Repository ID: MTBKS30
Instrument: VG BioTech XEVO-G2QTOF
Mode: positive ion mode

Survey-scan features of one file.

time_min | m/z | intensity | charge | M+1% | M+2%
0.40 | 97.969 | 3.1e2 | - | - | -
0.40 | 169.981 | 1.5e2 | - | - | -
0.41 | 145.926 | 1.4e2 | - | - | -
0.41 | 156.966 | 1.9e2 | - | - | -
0.42 | 118.946 | 1.6e2 | - | - | -
0.42 | 111.021 | 1.3e2 | - | - | -
0.43 | 107.950 | 2.0e2 | - | - | -
0.43 | 135.948 | 4.1e2 | - | - | -
0.43 | 130.009 | 2.2e2 | - | - | -
0.43 | 184.959 | 1.5e2 | - | - | -
0.45 | 182.966 | 1.8e2 | - | - | -
0.45 | 114.969 | 1.3e2 | - | - | -
0.46 | 200.127 | 1.5e2 | - | - | -
0.46 | 102.014 | 1.3e2 | - | - | -
0.47 | 139.964 | 2.5e2 | - | - | -
0.47 | 146.937 | 1.3e2 | - | - | -
0.47 | 184.982 | 1.7e2 | - | - | -
0.47 | 149.929 | 1.6e2 | - | - | -
0.51 | 171.995 | 2.1e2 | - | - | -
0.51 | 113.959 | 2.4e2 | - | - | -
0.51 | 223.062 | 1.5e2 | - | - | -
0.52 | 149.932 | 2.4e2 | - | - | -
0.53 | 159.965 | 3.9e2 | - | - | -
0.53 | 117.938 | 1.8e2 | - | - | -
0.53 | 163.940 | 3.6e2 | - | - | -
0.54 | 97.968 | 2.2e2 | - | - | -
0.54 | 187.956 | 1.5e2 | - | - | -
0.55 | 145.930 | 2.8e2 | - | - | -
0.55 | 97.970 | 2.4e2 | - | - | -
0.55 | 107.950 | 2.1e2 | - | - | -
0.55 | 186.982 | 1.7e2 | - | - | -
0.56 | 223.059 | 2.2e2 | - | - | -
0.57 | 182.986 | 3.8e2 | 1 | 15 | -
0.57 | 130.008 | 1.4e2 | - | - | -
0.58 | 140.994 | 1.3e2 | - | - | -
0.58 | 156.964 | 2.7e2 | - | - | -
0.59 | 139.963 | 2.0e2 | - | - | -
0.60 | 117.934 | 2.2e2 | - | - | -
0.60 | 182.961 | 1.4e2 | - | - | -
0.61 | 182.983 | 4.3e2 | - | - | -
0.61 | 199.986 | 1.3e2 | - | - | -
0.61 | 156.967 | 2.0e2 | - | - | -
0.62 | 184.984 | 2.7e2 | - | - | -
0.62 | 171.991 | 1.5e2 | - | - | -
0.62 | 130.008 | 1.4e2 | - | - | -
0.63 | 159.969 | 2.4e2 | - | - | -
0.63 | 143.955 | 2.1e2 | - | - | -
0.66 | 143.958 | 4.0e2 | - | - | -
0.66 | 96.965 | 2.2e2 | - | - | -
0.66 | 147.930 | 1.9e2 | - | - | -
0.66 | 159.965 | 3.2e2 | - | - | -
0.66 | 156.965 | 1.9e2 | 1 | 13 | -
0.67 | 171.996 | 1.5e2 | - | - | -
0.67 | 158.008 | 1.6e2 | - | - | -
0.67 | 161.969 | 1.4e2 | - | - | -
0.68 | 107.949 | 2.0e2 | - | - | -
0.68 | 182.983 | 3.2e2 | - | - | -
0.68 | 142.961 | 2.7e2 | - | - | -
0.68 | 149.933 | 1.4e2 | - | - | -
0.68 | 145.955 | 1.3e2 | - | - | -
0.69 | 97.968 | 1.9e2 | - | - | -
0.71 | 272.950 | 1.6e2 | - | - | -
0.74 | 73.532 | 5.0e2 | - | - | -
0.74 | 87.992 | 3.7e2 | - | - | -
0.74 | 116.985 | 3.4e2 | - | - | -
0.74 | 158.011 | 3.3e2 | - | - | -
0.74 | 107.003 | 2.1e2 | - | - | -
0.74 | 100.024 | 1.9e2 | - | - | -
0.74 | 84.012 | 1.3e2 | - | - | -
0.75 | 146.166 | 1.6e2 | - | - | -
0.87 | 106.051 | 3.1e2 | - | - | -
0.92 | 112.998 | 2.8e2 | - | - | -
0.94 | 476.162 | 4.8e2 | - | - | -
0.94 | 70.065 | 4.3e2 | - | - | -
0.94 | 161.092 | 4.1e2 | - | - | -
0.94 | 93.033 | 4.0e2 | - | - | -
0.94 | 153.075 | 4.0e2 | - | - | -
0.94 | 162.113 | 3.8e2 | - | - | -
0.94 | 285.117 | 3.8e2 | - | - | -
0.94 | 143.081 | 2.3e2 | - | - | -
0.94 | 190.104 | 2.0e2 | - | - | -
0.94 | 165.075 | 1.8e2 | - | - | -
0.96 | 146.117 | 4.9e2 | - | - | -
0.96 | 343.126 | 4.9e2 | - | - | -
0.96 | 335.071 | 4.6e2 | - | - | -
0.96 | 99.043 | 4.6e2 | - | - | -
0.96 | 306.004 | 4.2e2 | - | - | -
0.96 | 143.035 | 4.0e2 | - | - | -
0.96 | 146.044 | 3.6e2 | - | - | -
0.96 | 294.189 | 3.5e2 | - | - | -
0.96 | 287.077 | 3.4e2 | - | - | -
0.96 | 188.126 | 3.3e2 | - | - | -
0.96 | 271.082 | 2.9e2 | - | - | -
0.96 | 128.070 | 2.5e2 | - | - | -
0.96 | 163.041 | 2.5e2 | - | - | -
0.96 | 251.142 | 2.1e2 | - | - | -
0.96 | 236.148 | 2.0e2 | - | - | -
0.96 | 591.995 | 2.0e2 | - | - | -
0.96 | 502.222 | 1.6e2 | - | - | -
0.98 | 202.142 | 4.4e2 | - | - | -
0.98 | 186.075 | 3.5e2 | - | - | -
0.98 | 128.033 | 3.0e2 | - | - | -
0.98 | 148.096 | 2.9e2 | - | - | -
0.98 | 182.085 | 1.4e2 | - | - | -
1.00 | 275.997 | 4.6e2 | - | - | -
1.00 | 352.146 | 3.1e2 | - | - | -
1.00 | 243.025 | 1.8e2 | - | - | -
1.00 | 256.124 | 1.7e2 | - | - | -
1.00 | 161.044 | 1.7e2 | - | - | -
1.00 | 269.143 | 1.6e2 | - | - | -
1.00 | 335.975 | 1.6e2 | - | - | -
1.00 | 591.978 | 1.5e2 | 1 | 61 | -
1.01 | 664.116 | 4.2e2 | 1 | 27 | -
1.01 | 495.010 | 3.7e2 | - | - | -
1.01 | 605.024 | 2.3e2 | - | - | -
1.01 | 186.039 | 2.0e2 | - | - | -
1.05 | 275.986 | 2.2e2 | - | - | -
1.05 | 368.008 | 1.9e2 | - | - | -
1.05 | 495.018 | 3.1e2 | - | - | -
1.05 | 230.986 | 1.5e2 | - | - | -
1.05 | 429.921 | 1.3e2 | - | - | -
1.06 | 161.048 | 1.6e2 | - | - | -
1.06 | 101.021 | 1.4e2 | - | - | -
1.07 | 160.058 | 2.4e2 | - | - | -
1.07 | 172.979 | 2.9e2 | - | - | -
1.07 | 172.098 | 2.8e2 | - | - | -
1.07 | 129.016 | 2.3e2 | - | - | -
1.07 | 123.054 | 1.4e2 | - | - | -
1.07 | 502.989 | 1.2e2 | - | - | -
1.08 | 181.049 | 2.1e2 | - | - | -
1.08 | 382.070 | 1.8e2 | - | - | -
1.08 | 120.065 | 1.2e2 | - | - | -
1.08 | 143.033 | 3.9e2 | - | - | -
1.08 | 188.089 | 1.8e2 | - | - | -
1.08 | 383.890 | 1.5e2 | - | - | -
1.08 | 380.010 | 1.3e2 | - | - | -
1.08 | 321.960 | 4.1e2 | - | - | -
1.08 | 131.033 | 2.1e2 | - | - | -
1.08 | 231.960 | 1.6e2 | - | - | -
1.08 | 229.976 | 1.5e2 | - | - | -
1.08 | 149.933 | 1.2e2 | - | - | -
1.09 | 307.096 | 1.6e2 | - | - | -
1.09 | 305.028 | 1.2e2 | - | - | -
1.09 | 274.086 | 1.8e2 | - | - | -
1.09 | 216.962 | 1.6e2 | - | - | -
1.09 | 193.926 | 1.6e2 | - | - | -
1.09 | 291.053 | 1.3e2 | - | - | -
1.09 | 207.050 | 2.6e2 | - | - | -
1.09 | 175.023 | 2.2e2 | - | - | -
1.09 | 175.109 | 1.8e2 | - | - | -
1.09 | 101.024 | 1.7e2 | - | - | -
1.09 | 138.051 | 1.7e2 | - | - | -
1.09 | 133.048 | 1.6e2 | - | - | -
1.09 | 206.100 | 1.3e2 | - | - | -
1.10 | 89.023 | 2.9e2 | - | - | -
1.10 | 231.966 | 2.1e2 | - | - | -
1.10 | 379.999 | 2.0e2 | - | - | -
1.10 | 187.003 | 1.7e2 | - | - | -
1.10 | 150.979 | 1.4e2 | - | - | -
1.10 | 168.986 | 1.3e2 | - | - | -
1.10 | 286.917 | 5.1e2 | - | - | -
1.10 | 102.054 | 3.2e2 | - | - | -
1.10 | 161.044 | 2.4e2 | - | - | -
1.10 | 134.046 | 1.9e2 | - | - | -
1.10 | 336.017 | 1.6e2 | - | - | -
1.10 | 204.089 | 2.6e2 | - | - | -
1.10 | 275.990 | 1.7e2 | - | - | -
1.10 | 172.970 | 1.4e2 | - | - | -
1.11 | 188.093 | 2.6e2 | - | - | -
1.11 | 332.561 | 2.3e2 | - | - | -
1.11 | 259.960 | 1.8e2 | - | - | -
1.11 | 277.039 | 1.7e2 | - | - | -
1.11 | 210.925 | 1.6e2 | - | - | -
1.11 | 172.060 | 1.4e2 | - | - | -
1.11 | 142.121 | 4.7e2 | - | - | -
1.11 | 172.978 | 2.9e2 | - | - | -
1.11 | 256.084 | 1.9e2 | - | - | -
1.11 | 204.086 | 1.7e2 | - | - | -
1.11 | 144.981 | 1.6e2 | - | - | -
1.11 | 149.929 | 1.4e2 | - | - | -
1.11 | 198.147 | 4.7e2 | - | - | -
1.11 | 333.960 | 2.2e2 | - | - | -
1.11 | 133.057 | 1.8e2 | - | - | -
1.11 | 241.923 | 1.7e2 | - | - | -
1.12 | 322.968 | 4.6e2 | 1 | 19 | -
1.12 | 393.987 | 3.3e2 | - | - | -
1.12 | 233.947 | 2.8e2 | - | - | -
1.12 | 124.041 | 1.9e2 | - | - | -
1.12 | 133.065 | 1.6e2 | - | - | -
1.12 | 175.060 | 1.4e2 | - | - | -
1.12 | 337.088 | 1.3e2 | - | - | -
1.13 | 233.943 | 3.4e2 | - | - | -
1.13 | 187.939 | 1.7e2 | - | - | -
1.13 | 206.955 | 1.3e2 | - | - | -
1.13 | 150.057 | 1.5e2 | - | - | -
1.13 | 393.974 | 1.5e2 | - | - | -
1.13 | 189.960 | 1.3e2 | - | - | -
1.13 | 274.091 | 1.2e2 | - | - | -
1.13 | 210.922 | 1.2e2 | - | - | -
1.13 | 277.031 | 2.4e2 | - | - | -
1.13 | 111.048 | 2.2e2 | - | - | -
1.13 | 148.066 | 1.4e2 | - | - | -
1.13 | 230.142 | 1.3e2 | - | - | -
1.14 | 368.007 | 1.2e2 | - | - | -
1.14 | 278.976 | 1.2e2 | - | - | -
1.14 | 405.004 | 4.9e2 | - | - | -
1.14 | 381.082 | 3.6e2 | - | - | -
1.14 | 128.034 | 2.4e2 | - | - | -
1.14 | 193.930 | 1.6e2 | - | - | -
1.14 | 172.058 | 1.4e2 | - | - | -
1.14 | 168.052 | 1.4e2 | - | - | -
1.14 | 147.070 | 3.6e2 | - | - | -
1.14 | 171.031 | 2.8e2 | - | - | -
1.14 | 101.022 | 2.3e2 | - | - | -
1.14 | 335.976 | 2.0e2 | - | - | -
1.14 | 162.074 | 1.9e2 | - | - | -
1.14 | 334.964 | 1.2e2 | - | - | -
1.14 | 405.012 | 3.8e2 | - | - | -
1.14 | 229.973 | 2.7e2 | - | - | -
1.14 | 128.954 | 2.3e2 | - | - | -
1.14 | 142.121 | 2.1e2 | - | - | -
1.14 | 231.973 | 1.9e2 | - | - | -
1.14 | 72.082 | 1.8e2 | - | - | -
1.14 | 172.101 | 1.8e2 | - | - | -
1.15 | 198.146 | 3.5e2 | - | - | -
1.15 | 172.095 | 2.0e2 | - | - | -
1.15 | 104.106 | 1.8e2 | - | - | -
1.15 | 97.028 | 1.7e2 | - | - | -
1.15 | 175.109 | 1.4e2 | - | - | -
1.15 | 96.961 | 1.4e2 | - | - | -
1.15 | 139.038 | 4.0e2 | - | - | -
1.15 | 85.028 | 2.1e2 | - | - | -
1.15 | 291.952 | 1.8e2 | - | - | -
1.15 | 210.927 | 2.8e2 | - | - | -
1.15 | 172.981 | 1.8e2 | - | - | -
1.15 | 285.910 | 4.6e2 | - | - | -
1.15 | 146.044 | 1.7e2 | - | - | -
1.15 | 333.968 | 1.4e2 | - | - | -
1.16 | 188.091 | 4.4e2 | - | - | -
1.16 | 113.965 | 3.0e2 | - | - | -
1.16 | 101.024 | 2.1e2 | - | - | -
1.16 | 210.938 | 1.7e2 | - | - | -
1.16 | 182.985 | 1.3e2 | - | - | -
1.16 | 135.944 | 1.3e2 | - | - | -
1.16 | 286.912 | 3.5e2 | - | - | -
1.16 | 168.989 | 1.7e2 | - | - | -
1.16 | 142.125 | 1.9e2 | - | - | -
1.16 | 172.093 | 1.7e2 | - | - | -
1.17 | 138.058 | 2.0e2 | - | - | -
1.17 | 322.965 | 1.8e2 | - | - | -
1.17 | 277.941 | 1.7e2 | - | - | -
1.17 | 307.096 | 1.7e2 | - | - | -
1.17 | 144.981 | 1.7e2 | - | - | -
1.17 | 335.989 | 1.4e2 | - | - | -
1.17 | 184.072 | 1.2e2 | - | - | -
1.17 | 193.927 | 2.8e2 | - | - | -
1.17 | 140.995 | 1.8e2 | - | - | -
1.17 | 129.052 | 1.8e2 | - | - | -
1.17 | 242.137 | 1.3e2 | - | - | -
1.17 | 130.123 | 2.0e2 | - | - | -
1.17 | 142.087 | 1.5e2 | - | - | -
1.17 | 116.068 | 1.5e2 | - | - | -
1.17 | 216.972 | 1.5e2 | - | - | -
1.18 | 113.962 | 3.0e2 | - | - | -
1.18 | 381.073 | 2.4e2 | - | - | -
1.18 | 139.039 | 2.1e2 | - | - | -
1.18 | 138.048 | 1.3e2 | - | - | -
1.18 | 205.949 | 2.5e2 | - | - | -
1.18 | 127.037 | 2.5e2 | - | - | -
1.18 | 148.063 | 2.4e2 | - | - | -
1.18 | 172.975 | 1.7e2 | - | - | -
1.18 | 126.970 | 1.5e2 | - | - | -
1.18 | 275.994 | 1.4e2 | - | - | -
1.18 | 285.919 | 1.5e2 | - | - | -
1.18 | 186.995 | 1.4e2 | - | - | -
1.19 | 115.040 | 3.5e2 | - | - | -
1.19 | 233.949 | 1.5e2 | - | - | -
1.19 | 128.105 | 1.3e2 | - | - | -
1.19 | 259.967 | 1.5e2 | - | - | -
1.20 | 128.072 | 2.3e2 | - | - | -
1.20 | 184.978 | 1.6e2 | - | - | -
1.20 | 186.075 | 1.2e2 | - | - | -
1.20 | 72.081 | 2.7e2 | - | - | -
1.20 | 175.026 | 2.4e2 | - | - | -
1.20 | 176.088 | 1.9e2 | - | - | -
1.20 | 147.064 | 1.7e2 | - | - | -
1.20 | 181.055 | 1.5e2 | - | - | -
1.20 | 202.952 | 4.3e2 | - | - | -
1.20 | 344.089 | 1.5e2 | - | - | -
1.21 | 285.914 | 1.3e2 | - | - | -
1.21 | 174.075 | 4.2e2 | - | - | -
1.21 | 157.049 | 1.4e2 | - | - | -
1.24 | 256.083 | 4.9e2 | - | - | -
1.24 | 146.116 | 3.4e2 | - | - | -
1.24 | 210.924 | 2.8e2 | - | - | -
1.24 | 135.948 | 2.5e2 | - | - | -
1.24 | 335.944 | 2.0e2 | - | - | -
1.24 | 111.007 | 1.9e2 | - | - | -
1.24 | 405.004 | 1.9e2 | - | - | -
1.24 | 115.036 | 1.7e2 | - | - | -
1.24 | 117.936 | 1.6e2 | - | - | -
1.24 | 111.040 | 1.5e2 | - | - | -
1.24 | 261.039 | 1.4e2 | - | - | -
1.24 | 124.039 | 4.3e2 | - | - | -
1.24 | 143.030 | 1.6e2 | - | - | -
1.24 | 291.955 | 3.3e2 | - | - | -
1.24 | 186.958 | 2.2e2 | - | - | -
1.24 | 143.958 | 1.3e2 | - | - | -
1.24 | 263.014 | 2.9e2 | - | - | -
1.24 | 113.968 | 1.2e2 | - | - | -
1.25 | 275.989 | 1.5e2 | - | - | -
1.25 | 138.053 | 1.3e2 | - | - | -
1.25 | 161.966 | 1.2e2 | - | - | -
1.25 | 133.060 | 2.7e2 | - | - | -
1.25 | 133.063 | 2.9e2 | - | - | -
1.25 | 118.943 | 1.9e2 | - | - | -
1.25 | 163.941 | 1.8e2 | - | - | -
1.25 | 139.038 | 1.6e2 | - | - | -
1.25 | 335.935 | 1.6e2 | - | - | -
1.25 | 107.949 | 1.5e2 | - | - | -
1.25 | 159.965 | 1.4e2 | - | - | -
1.25 | 186.967 | 1.3e2 | - | - | -
1.26 | 146.118 | 3.0e2 | - | - | -
1.26 | 202.953 | 2.9e2 | - | - | -
1.26 | 146.095 | 2.6e2 | - | - | -
1.26 | 335.975 | 2.5e2 | - | - | -
1.26 | 129.053 | 1.5e2 | - | - | -
1.26 | 223.061 | 1.2e2 | - | - | -
1.26 | 135.945 | 3.5e2 | - | - | -
1.26 | 263.020 | 2.3e2 | - | - | -
1.26 | 139.962 | 1.3e2 | - | - | -
1.26 | 437.971 | 2.3e2 | - | - | -
1.26 | 230.993 | 1.4e2 | - | - | -
1.26 | 391.973 | 1.2e2 | - | - | -
1.27 | 291.949 | 2.7e2 | - | - | -
1.27 | 291.987 | 1.7e2 | - | - | -
1.27 | 145.929 | 1.3e2 | - | - | -
1.27 | 114.972 | 1.5e2 | - | - | -
1.27 | 131.033 | 1.5e2 | - | - | -
1.28 | 166.087 | 2.6e2 | - | - | -
1.28 | 186.959 | 2.0e2 | - | - | -
1.28 | 307.091 | 4.7e2 | - | - | -
1.28 | 160.058 | 2.4e2 | - | - | -
1.28 | 171.028 | 1.9e2 | - | - | -
1.28 | 205.948 | 1.4e2 | - | - | -
1.28 | 129.055 | 1.2e2 | - | - | -
1.29 | 128.950 | 4.7e2 | - | - | -
1.29 | 137.079 | 1.5e2 | - | - | -
1.29 | 145.050 | 1.5e2 | - | - | -
1.29 | 101.060 | 1.4e2 | - | - | -
1.29 | 204.121 | 1.3e2 | - | - | -
1.30 | 128.946 | 1.9e2 | - | - | -
1.30 | 172.062 | 1.6e2 | - | - | -
1.30 | 153.076 | 1.4e2 | - | - | -
1.30 | 97.028 | 1.3e2 | - | - | -
1.30 | 130.087 | 4.0e2 | - | - | -
1.30 | 133.058 | 2.6e2 | - | - | -
1.30 | 113.035 | 2.1e2 | - | - | -
1.30 | 70.065 | 1.5e2 | - | - | -
1.30 | 156.966 | 1.3e2 | - | - | -
1.31 | 352.047 | 2.8e2 | - | - | -
1.31 | 147.028 | 2.5e2 | - | - | -
1.31 | 133.137 | 1.6e2 | - | - | -
1.31 | 142.086 | 1.6e2 | - | - | -
1.31 | 127.040 | 2.6e2 | - | - | -
1.32 | 176.093 | 3.7e2 | - | - | -
1.32 | 133.031 | 1.7e2 | - | - | -
1.32 | 168.064 | 1.4e2 | - | - | -
1.32 | 307.075 | 1.3e2 | - | - | -
1.32 | 143.035 | 2.2e2 | - | - | -
1.32 | 150.054 | 2.1e2 | - | - | -
1.32 | 348.072 | 1.9e2 | - | - | -
1.32 | 85.029 | 1.8e2 | - | - | -
1.32 | 219.133 | 1.3e2 | - | - | -
1.32 | 186.998 | 1.3e2 | - | - | -
1.32 | 139.038 | 1.2e2 | - | - | -
1.32 | 229.151 | 1.6e2 | - | - | -
1.32 | 261.039 | 1.4e2 | - | - | -
1.32 | 140.993 | 1.4e2 | - | - | -
1.33 | 116.072 | 1.4e2 | - | - | -
1.33 | 184.982 | 1.3e2 | - | - | -
1.33 | 189.038 | 4.0e2 | - | - | -
1.33 | 111.006 | 3.8e2 | - | - | -
1.33 | 142.123 | 3.5e2 | - | - | -
1.33 | 277.031 | 1.8e2 | - | - | -
1.33 | 177.038 | 1.6e2 | - | - | -
1.33 | 259.962 | 1.6e2 | - | - | -
1.33 | 193.918 | 1.2e2 | - | - | -
1.33 | 150.058 | 3.3e2 | - | - | -
1.33 | 202.950 | 3.0e2 | - | - | -
1.33 | 437.968 | 2.2e2 | - | - | -
1.33 | 102.055 | 2.1e2 | - | - | -
1.33 | 158.079 | 1.6e2 | - | - | -
1.33 | 158.046 | 1.6e2 | - | - | -
1.34 | 147.075 | 3.9e2 | - | - | -
1.34 | 172.977 | 1.8e2 | - | - | -
1.34 | 127.041 | 1.6e2 | - | - | -
1.34 | 381.075 | 1.4e2 | - | - | -
1.34 | 344.142 | 1.4e2 | - | - | -
1.34 | 84.042 | 1.8e2 | - | - | -
